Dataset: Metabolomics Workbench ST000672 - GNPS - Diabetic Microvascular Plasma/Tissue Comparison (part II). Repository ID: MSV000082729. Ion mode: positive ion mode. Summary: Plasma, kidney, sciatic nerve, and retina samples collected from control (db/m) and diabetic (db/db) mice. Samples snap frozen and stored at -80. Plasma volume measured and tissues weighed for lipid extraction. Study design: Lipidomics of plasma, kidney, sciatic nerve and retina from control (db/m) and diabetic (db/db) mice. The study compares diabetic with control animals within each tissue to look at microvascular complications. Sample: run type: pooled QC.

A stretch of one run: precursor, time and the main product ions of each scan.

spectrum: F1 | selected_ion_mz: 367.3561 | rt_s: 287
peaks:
309.2011 13.2
284.2300 12.6
280.1965 25.7
280.0989 100.0
279.0829 14.6
266.1511 25.0
201.0442 19.7
167.1506 16.1
89.1129 13.8
88.1138 40.5
//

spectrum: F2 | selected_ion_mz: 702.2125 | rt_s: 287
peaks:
702.2139 100.0
667.1726 10.2
445.1181 43.7
429.0916 40.6
371.0999 55.2
355.0715 56.6
341.0175 30.1
312.3264 26.3
281.0491 19.9
267.0005 12.0
//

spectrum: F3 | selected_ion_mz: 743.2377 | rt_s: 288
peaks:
743.2440 100.0
725.5280 5.9
725.4948 2.6
602.4865 50.2
601.4892 2.7
584.4842 4.0
413.2695 4.4
342.3049 5.0
337.2745 3.0
59.0617 15.5
//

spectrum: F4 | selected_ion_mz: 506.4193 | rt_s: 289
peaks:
506.4209 100.0
471.2267 2.9
433.3868 10.3
116.1442 2.7
116.1132 2.9
88.1132 77.5
//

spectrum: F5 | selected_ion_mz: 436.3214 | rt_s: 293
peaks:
419.3831 29.5
419.3172 43.3
391.2847 86.2
313.3287 5.3
279.1577 18.1
275.1667 10.2
167.0328 17.0
155.0788 7.2
149.0230 100.0
121.0290 5.3
//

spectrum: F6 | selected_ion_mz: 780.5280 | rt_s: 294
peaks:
780.5223 100.0
762.5075 9.5
719.4708 1.6
682.5629 5.9
639.4968 26.9
621.4855 10.4
597.4762 1.7
581.4528 2.2
313.2751 2.3
184.0735 3.6
//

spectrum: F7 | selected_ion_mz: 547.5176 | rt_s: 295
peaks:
547.5129 100.0
530.4970 17.6
489.2507 3.9
488.2812 1.4
474.3926 7.1
456.4013 3.7
413.2775 2.7
227.2126 17.2
210.1843 46.8
88.1101 2.5
//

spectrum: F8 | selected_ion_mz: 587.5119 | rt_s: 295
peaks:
587.5142 100.0
570.4118 3.9
250.1773 78.2
//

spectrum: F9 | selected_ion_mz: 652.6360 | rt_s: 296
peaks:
652.6271 100.0
635.5344 25.7
635.5095 10.3
635.4473 15.4
594.4464 14.9
547.5324 28.7
547.5063 15.9
379.2166 27.9
315.2969 7.3
88.1106 33.9
//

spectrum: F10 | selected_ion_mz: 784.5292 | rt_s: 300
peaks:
784.5240 100.0
766.5672 4.5
766.5283 2.1
643.5275 2.1
643.4722 12.1
625.5128 0.8
599.4998 9.6
597.4969 0.8
375.2495 1.6
184.0724 12.4
//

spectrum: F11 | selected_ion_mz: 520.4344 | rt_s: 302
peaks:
520.4267 100.0
503.3219 16.3
492.3565 7.2
484.4214 8.9
447.2562 5.1
184.0692 4.9
130.1597 7.4
102.1293 15.6
88.1132 45.8
88.0805 1.5
//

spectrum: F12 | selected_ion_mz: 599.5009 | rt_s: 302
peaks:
599.5038 100.0
367.2931 1.2
313.2749 22.0
209.0781 1.2
203.1754 2.3
133.1051 2.0
119.0856 1.2
95.0840 1.6
//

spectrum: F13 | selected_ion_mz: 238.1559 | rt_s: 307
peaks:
238.1541 100.0
221.1577 61.6
196.1442 41.5
179.0882 31.3
154.0621 7.7
113.0294 13.3
109.0378 13.0
84.0793 17.2
//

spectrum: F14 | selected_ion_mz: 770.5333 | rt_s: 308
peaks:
770.5381 77.2
753.5096 11.0
753.4838 9.0
752.5586 3.3
711.4727 3.6
597.4874 100.0
575.5015 13.7
313.2716 7.8
//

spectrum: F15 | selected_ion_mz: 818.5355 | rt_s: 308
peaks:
815.9656 7.1
801.5382 7.8
800.5813 100.0
784.5833 54.7
782.5569 8.5
759.4630 12.1
678.4809 4.5
633.4873 5.1
623.5015 88.4
184.0713 82.1
//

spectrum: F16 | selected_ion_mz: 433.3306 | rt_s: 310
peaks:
433.3348 100.0
416.2693 5.8
350.1830 3.6
293.1778 6.5
289.1793 11.3
275.1684 6.3
149.0248 39.4
141.1626 16.0
85.1055 12.7
71.0878 9.4
//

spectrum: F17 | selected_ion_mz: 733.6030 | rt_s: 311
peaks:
733.5994 17.4
675.5417 100.0
184.0721 41.9
//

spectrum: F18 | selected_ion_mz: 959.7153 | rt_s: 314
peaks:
959.7065 100.0
899.5538 24.5
897.4988 6.4
860.6028 40.9
842.5944 80.0
698.5582 17.5
680.5519 32.7
518.4940 33.7
500.4836 10.0
262.2508 17.1
//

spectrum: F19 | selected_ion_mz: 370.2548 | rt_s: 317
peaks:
370.2598 100.0
361.2519 33.1
262.2568 25.5
240.0229 7.4
222.0270 14.8
162.9476 45.5
136.9327 5.6
136.9256 1.9
118.9197 9.4
104.1084 4.1
//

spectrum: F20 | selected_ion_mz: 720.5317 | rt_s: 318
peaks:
720.5336 100.0
691.4897 3.3
690.9984 5.6
680.4337 3.8
654.4085 2.2
519.4996 1.7
518.4944 10.7
500.4853 11.7
280.2662 2.1
184.0728 2.9
//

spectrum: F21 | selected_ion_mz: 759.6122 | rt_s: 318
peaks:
759.6013 22.5
701.5590 100.0
184.0737 26.6
//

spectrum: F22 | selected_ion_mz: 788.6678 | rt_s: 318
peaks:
771.5185 10.5
701.5583 100.0
647.4963 7.4
603.5233 11.9
599.5024 86.7
313.2740 5.2
184.0737 26.0
//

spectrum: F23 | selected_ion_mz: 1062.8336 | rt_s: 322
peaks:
1062.8202 76.3
1045.6875 4.3
724.5450 13.5
723.5399 84.2
702.5638 17.9
701.5583 100.0
664.4659 14.6
540.4730 6.5
184.0735 16.5
//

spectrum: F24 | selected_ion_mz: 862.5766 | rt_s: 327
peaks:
862.5850 48.9
845.5512 29.7
844.6080 3.7
804.5526 86.5
585.5227 100.0
184.0733 11.3
//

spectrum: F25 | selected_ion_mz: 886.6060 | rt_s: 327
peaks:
886.5989 38.3
828.5521 100.0
701.5500 5.4
184.0735 10.4
//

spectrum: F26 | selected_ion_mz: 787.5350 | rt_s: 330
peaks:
646.4908 100.0
645.4863 7.0
602.5209 17.7
601.5181 3.6
184.0730 3.1
//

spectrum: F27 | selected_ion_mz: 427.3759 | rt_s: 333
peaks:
427.3742 85.7
410.3945 5.9
385.2396 7.6
315.2505 19.0
185.1183 100.0
149.0986 8.3
139.1118 23.9
121.0981 8.2
88.1133 6.7
57.0777 6.6
//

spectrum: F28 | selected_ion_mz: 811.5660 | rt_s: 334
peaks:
626.5219 100.0
625.5178 20.8
342.3073 4.0
341.3066 5.2
//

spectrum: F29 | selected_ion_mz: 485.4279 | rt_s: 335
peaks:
485.4319 100.0
59.0641 40.0
//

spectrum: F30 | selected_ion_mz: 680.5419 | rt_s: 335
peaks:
680.5428 100.0
663.4589 8.8
663.4277 0.7
551.3077 0.7
518.4792 1.9
500.5012 5.1
262.2544 13.2
184.0774 1.5
//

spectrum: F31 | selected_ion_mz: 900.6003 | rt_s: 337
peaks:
883.5889 4.8
878.5793 7.1
842.5872 4.5
841.4766 86.1
717.4838 100.0
695.5142 7.7
//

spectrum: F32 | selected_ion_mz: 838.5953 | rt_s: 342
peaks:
780.5524 18.5
697.5087 18.0
653.5406 100.0
652.5355 19.9
651.5330 11.9
184.0730 8.2
//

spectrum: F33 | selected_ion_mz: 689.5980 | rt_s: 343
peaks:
548.4745 22.9
184.0738 100.0
//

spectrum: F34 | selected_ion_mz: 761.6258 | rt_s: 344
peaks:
703.5748 100.0
184.0740 32.9
//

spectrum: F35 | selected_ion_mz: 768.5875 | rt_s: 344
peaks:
751.5360 10.9
627.5274 3.1
625.5217 4.7
579.5252 100.0
578.5206 21.6
577.5181 15.6
184.0737 6.5
//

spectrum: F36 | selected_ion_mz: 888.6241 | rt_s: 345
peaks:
830.5695 100.0
628.5388 76.0
627.5358 13.7
342.3094 3.7
341.3058 4.5
184.0743 10.2
//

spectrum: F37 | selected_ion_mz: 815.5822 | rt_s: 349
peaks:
757.5607 9.8
674.5105 7.1
630.5441 100.0
629.5402 30.2
628.5364 34.6
627.5366 4.5
343.3114 4.9
342.3077 5.3
341.3058 4.2
184.0736 18.2
//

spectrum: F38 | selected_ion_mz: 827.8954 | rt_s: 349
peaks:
810.5898 9.1
810.4603 5.7
809.5894 17.1
809.5672 9.5
807.5798 10.0
644.4768 14.5
628.5374 18.1
627.5295 12.6
341.3022 5.6
184.0721 100.0
//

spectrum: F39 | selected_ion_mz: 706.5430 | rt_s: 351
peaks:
688.5734 5.3
187.0807 5.0
186.0777 34.0
185.0763 42.2
184.0733 100.0
124.9995 3.0
//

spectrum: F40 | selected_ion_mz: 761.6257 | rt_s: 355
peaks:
718.4555 3.3
703.5734 100.0
620.4716 5.9
184.0732 29.3
//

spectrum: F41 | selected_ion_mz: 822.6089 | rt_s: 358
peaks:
822.5991 100.0
764.5578 62.9
184.0733 22.6
//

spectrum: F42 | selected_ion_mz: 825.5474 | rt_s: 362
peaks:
825.5539 100.0
808.5552 2.1
767.5754 4.0
697.4227 1.8
652.5372 27.9
623.4988 4.0
550.3321 7.5
478.3302 4.8
385.2765 1.9
184.0736 5.2
//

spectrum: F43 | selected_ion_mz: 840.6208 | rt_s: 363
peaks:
782.5687 100.0
655.5562 7.0
184.0727 28.6
//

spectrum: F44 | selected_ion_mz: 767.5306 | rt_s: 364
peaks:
626.5140 100.0
625.5112 19.2
624.5061 22.2
341.2952 3.0
185.0760 11.5
184.0737 77.8
//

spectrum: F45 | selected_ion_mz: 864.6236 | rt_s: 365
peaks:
864.6128 32.9
806.5684 100.0
184.0736 12.9
//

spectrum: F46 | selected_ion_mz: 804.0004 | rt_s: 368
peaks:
784.5701 75.3
783.6400 15.1
783.5732 100.0
782.5629 93.2
780.5789 7.5
778.5612 7.5
745.4769 23.0
621.4794 16.8
185.0769 12.7
184.0743 89.9
//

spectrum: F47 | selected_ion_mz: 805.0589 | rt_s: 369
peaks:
805.0486 34.8
785.5989 36.4
784.5628 20.2
783.5792 32.3
782.5608 36.3
746.4483 19.7
624.5004 10.8
478.3413 12.6
368.1868 11.1
184.0729 100.0
//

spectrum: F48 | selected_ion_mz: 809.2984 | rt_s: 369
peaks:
806.9888 6.9
186.0775 23.7
185.0762 37.4
184.0731 100.0
125.0000 3.4
//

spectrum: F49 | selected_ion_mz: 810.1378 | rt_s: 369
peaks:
187.0809 4.9
186.0771 32.9
185.0764 35.3
184.0732 100.0
124.9989 3.4
//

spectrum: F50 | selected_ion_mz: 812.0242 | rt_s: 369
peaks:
806.5493 4.3
627.5353 100.0
421.2633 3.7
341.3056 5.7
186.0789 13.9
185.0783 11.2
184.0742 27.3
//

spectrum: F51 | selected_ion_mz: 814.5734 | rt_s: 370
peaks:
814.5714 100.0
806.5688 29.8
673.5211 5.3
629.5458 33.0
184.0729 15.5
//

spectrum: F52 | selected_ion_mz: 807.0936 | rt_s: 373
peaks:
804.9935 5.7
803.9928 3.3
185.0748 14.5
184.0725 100.0
124.9994 7.6
86.0974 3.2
//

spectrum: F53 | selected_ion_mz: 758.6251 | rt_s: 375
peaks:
756.1511 16.4
520.3391 3.4
496.3403 5.2
185.1688 4.9
185.0663 3.2
184.9635 5.6
184.8577 5.8
184.0736 100.0
125.0004 12.5
86.0983 4.7
//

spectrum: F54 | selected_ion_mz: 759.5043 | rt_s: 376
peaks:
757.1519 14.6
497.3432 3.1
185.0755 40.8
184.9619 3.9
184.0731 100.0
125.0002 10.6
86.0980 3.9
//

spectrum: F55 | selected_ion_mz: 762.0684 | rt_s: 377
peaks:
621.4842 3.5
187.0797 4.0
186.0767 30.6
185.0757 40.0
184.0727 100.0
124.9991 4.7
//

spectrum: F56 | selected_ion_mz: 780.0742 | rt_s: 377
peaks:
760.5778 26.5
759.5716 52.0
758.5652 42.4
721.4762 44.5
623.5001 4.3
597.4814 32.3
575.5009 9.4
185.0765 10.6
184.0728 100.0
146.9795 3.9
//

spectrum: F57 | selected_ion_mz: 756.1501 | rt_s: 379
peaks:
601.5046 4.1
575.5038 3.7
186.0770 4.0
185.0761 9.4
184.0732 100.0
//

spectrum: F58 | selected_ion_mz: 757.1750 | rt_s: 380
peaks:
740.5424 11.2
740.4994 4.2
616.5079 7.3
599.5102 7.8
599.4890 5.6
576.4993 8.7
551.5248 4.0
186.0771 3.2
185.0755 11.3
184.0730 100.0
//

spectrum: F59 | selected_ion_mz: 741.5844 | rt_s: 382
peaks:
600.5048 100.0
599.5025 20.0
314.2778 12.3
313.2740 13.9
//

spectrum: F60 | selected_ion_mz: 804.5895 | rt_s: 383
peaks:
804.5828 100.0
784.5829 1.2
783.5767 0.9
745.4753 2.2
717.5275 1.0
649.5156 10.6
621.4843 2.0
605.5510 1.0
576.5079 1.2
184.0737 16.2
//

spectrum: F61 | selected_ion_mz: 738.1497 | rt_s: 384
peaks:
695.4767 24.6
695.4493 12.1
597.4880 100.0
580.5309 9.2
575.5018 15.4
351.2416 11.2
186.0796 9.8
185.0744 17.8
184.0736 54.1
164.0079 11.9
//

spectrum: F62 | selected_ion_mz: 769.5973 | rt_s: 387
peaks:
628.5266 100.0
627.5242 20.7
626.5203 23.1
341.2962 4.9
340.2918 5.1
339.2886 3.1
184.0722 4.6
//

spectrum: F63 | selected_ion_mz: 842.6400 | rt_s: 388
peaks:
784.5803 100.0
701.5528 6.5
657.5668 5.2
184.0725 17.7
//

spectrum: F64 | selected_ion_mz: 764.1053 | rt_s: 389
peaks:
623.5006 100.0
579.5320 14.2
184.0733 13.4
//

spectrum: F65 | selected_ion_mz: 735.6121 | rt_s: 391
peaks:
733.2249 5.7
185.0762 27.8
184.0733 100.0
124.9998 4.8
//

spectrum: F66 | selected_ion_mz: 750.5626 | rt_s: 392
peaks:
732.5189 9.7
609.5168 64.2
608.5087 6.2
509.2858 6.2
387.2802 75.2
386.2771 100.0
385.2732 50.9
366.2671 22.1
365.2638 45.2
364.2609 33.9
//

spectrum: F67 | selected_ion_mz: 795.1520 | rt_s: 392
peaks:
793.0565 3.3
186.0772 17.9
185.0757 33.0
184.0727 100.0
124.9999 4.1
//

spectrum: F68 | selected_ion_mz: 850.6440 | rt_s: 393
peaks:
850.6421 17.3
792.5894 100.0
184.0729 11.9
//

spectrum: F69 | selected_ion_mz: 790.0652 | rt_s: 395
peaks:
649.5168 100.0
605.5491 31.5
184.0731 29.9
//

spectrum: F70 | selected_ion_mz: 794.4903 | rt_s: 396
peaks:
792.0585 9.8
653.5403 6.4
186.0784 15.7
185.0768 39.6
184.0739 100.0
125.0005 4.4
//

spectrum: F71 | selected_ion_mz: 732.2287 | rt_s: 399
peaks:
730.2566 3.8
714.5966 5.7
591.5227 19.2
185.0765 11.1
184.0736 100.0
125.0012 3.1
//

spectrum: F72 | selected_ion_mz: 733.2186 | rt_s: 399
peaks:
730.5545 5.2
715.5842 3.9
592.5414 5.9
590.5327 5.3
496.3475 4.3
186.0780 8.1
185.0797 19.3
184.0737 100.0
//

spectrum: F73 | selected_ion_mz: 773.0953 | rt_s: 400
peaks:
760.5834 3.8
734.5676 3.2
185.0774 10.0
184.0732 100.0
//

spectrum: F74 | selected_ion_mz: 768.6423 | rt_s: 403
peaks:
766.1365 8.7
627.5347 100.0
526.2935 7.9
482.3610 3.1
341.3051 3.6
323.2956 6.1
184.0734 98.9
125.0002 6.4
//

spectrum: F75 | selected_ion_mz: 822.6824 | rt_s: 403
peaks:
819.9702 3.5
762.4725 12.1
735.5700 83.6
734.5697 11.2
198.0885 10.8
185.0764 3.3
184.0733 100.0
//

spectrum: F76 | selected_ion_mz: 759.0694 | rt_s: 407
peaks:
759.0640 3.3
756.5466 5.7
185.0784 7.8
184.0737 100.0
//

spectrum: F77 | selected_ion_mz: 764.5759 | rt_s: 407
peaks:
623.5037 100.0
579.5350 20.0
387.2815 18.9
386.2781 28.0
385.2736 14.4
379.2810 12.0
187.0812 10.4
186.0786 39.4
185.0770 40.4
184.0738 93.1
//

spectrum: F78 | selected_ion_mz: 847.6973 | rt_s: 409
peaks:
847.6877 9.2
760.5826 100.0
184.0740 14.5
//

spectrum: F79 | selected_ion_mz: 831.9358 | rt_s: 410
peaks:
812.6364 7.2
812.6088 27.7
811.6061 100.0
810.6116 31.8
810.5862 24.8
788.4673 7.8
744.5922 46.4
603.5439 7.3
185.0801 8.1
184.0747 74.1
//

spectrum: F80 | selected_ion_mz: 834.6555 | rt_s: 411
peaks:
831.9403 19.1
651.5354 3.0
550.3298 3.4
524.3730 6.3
185.1691 3.7
184.9632 5.1
184.8586 3.6
184.0744 100.0
125.0013 11.4
86.0990 4.3
//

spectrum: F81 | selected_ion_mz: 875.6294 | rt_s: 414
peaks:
875.6165 41.9
788.6090 11.6
787.6072 3.9
774.5460 9.0
760.5933 5.4
651.5324 100.0
//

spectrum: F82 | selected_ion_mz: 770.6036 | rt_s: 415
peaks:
629.5399 100.0
628.5379 19.8
627.5342 14.1
343.3128 4.6
342.3101 8.5
341.3057 5.8
184.0738 6.0
//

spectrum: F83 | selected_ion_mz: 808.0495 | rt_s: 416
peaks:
790.6602 3.8
788.6002 5.7
787.5975 18.4
786.6057 9.7
749.5095 12.0
628.5911 5.4
625.5094 4.4
185.0773 13.4
184.0729 100.0
125.0006 4.0
//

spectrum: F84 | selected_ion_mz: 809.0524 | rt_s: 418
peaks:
809.0496 6.3
791.6430 4.1
750.5092 7.7
749.5172 4.2
626.5214 4.8
625.5149 6.1
185.0764 5.9
184.0730 100.0
//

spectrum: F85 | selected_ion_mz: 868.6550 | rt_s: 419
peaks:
868.6538 21.8
810.5999 100.0
808.5067 5.5
769.5533 13.1
628.5346 12.6
627.5341 3.8
184.0729 11.1
//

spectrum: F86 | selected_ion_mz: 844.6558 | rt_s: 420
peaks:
844.6469 24.1
786.6009 100.0
184.0730 12.7
//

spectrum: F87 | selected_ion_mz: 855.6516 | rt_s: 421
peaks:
855.6578 58.2
768.5536 93.7
627.5358 100.0
341.3057 6.3
//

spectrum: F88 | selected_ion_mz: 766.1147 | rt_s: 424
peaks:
723.4916 6.7
625.5211 100.0
603.5369 4.7
389.2949 4.0
388.2940 8.7
387.2902 5.7
378.2803 3.9
339.2920 4.0
185.0775 10.8
184.0732 90.8
//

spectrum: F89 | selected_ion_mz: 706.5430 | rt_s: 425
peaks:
706.5464 100.0
689.5206 2.3
689.4926 1.4
671.5113 2.9
565.5219 18.1
537.5380 1.3
385.2762 5.1
361.2716 5.1
287.2320 0.9
184.0736 17.4
//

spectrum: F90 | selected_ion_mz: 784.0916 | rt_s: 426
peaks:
764.6071 4.5
724.5099 3.4
643.5634 11.6
643.5298 3.1
642.5529 22.2
629.5435 8.6
628.5339 14.0
627.5409 4.2
185.0751 6.7
184.0731 100.0
//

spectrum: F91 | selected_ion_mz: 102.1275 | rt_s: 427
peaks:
102.1294 100.0
84.0835 1.4
60.0840 29.5
60.0475 37.7
58.0670 2.6
//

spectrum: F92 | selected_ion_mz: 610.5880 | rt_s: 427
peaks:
610.5807 100.0
593.5019 6.3
575.4967 26.1
339.2812 7.3
338.2773 8.9
337.2742 4.9
313.2632 4.4
312.2611 7.8
264.2705 4.8
59.0631 10.9
//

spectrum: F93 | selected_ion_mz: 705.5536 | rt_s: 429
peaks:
705.5602 100.0
703.3019 3.1
564.5405 27.5
366.2706 3.8
365.2628 5.5
342.2969 4.2
341.2951 10.8
340.2936 9.7
339.2897 4.5
184.0733 7.9
//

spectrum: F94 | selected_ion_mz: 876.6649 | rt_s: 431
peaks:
876.6545 37.4
818.6028 100.0
816.5148 22.1
777.5584 9.2
184.0724 12.8
//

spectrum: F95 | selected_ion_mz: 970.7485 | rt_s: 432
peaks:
952.7100 100.0
808.6650 13.3
790.6566 40.7
646.6144 11.4
628.6022 85.0
610.5925 15.6
262.2527 17.6
//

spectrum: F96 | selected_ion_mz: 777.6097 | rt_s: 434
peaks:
759.5516 9.1
636.5427 51.8
509.2853 8.4
508.2811 6.1
393.2965 45.8
392.2924 55.5
386.2777 100.0
385.2742 85.0
307.2999 4.4
294.3161 4.2
//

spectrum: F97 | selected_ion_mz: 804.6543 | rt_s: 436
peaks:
804.6530 29.0
746.6047 100.0
663.5598 5.5
642.6019 7.1
624.5860 3.6
184.0730 18.6
//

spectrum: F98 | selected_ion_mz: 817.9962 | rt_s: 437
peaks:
812.6151 4.0
759.6398 43.0
758.5083 20.8
656.6114 5.5
550.3334 3.3
465.3502 6.2
184.0733 100.0
//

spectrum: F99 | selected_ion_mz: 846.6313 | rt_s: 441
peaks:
846.6411 81.3
788.6165 100.0
763.6080 4.8
661.6113 5.7
184.0734 17.7
//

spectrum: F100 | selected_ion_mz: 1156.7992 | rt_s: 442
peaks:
994.7820 3.3
994.7346 12.1
832.6961 3.3
670.6325 100.0
652.6229 21.2
//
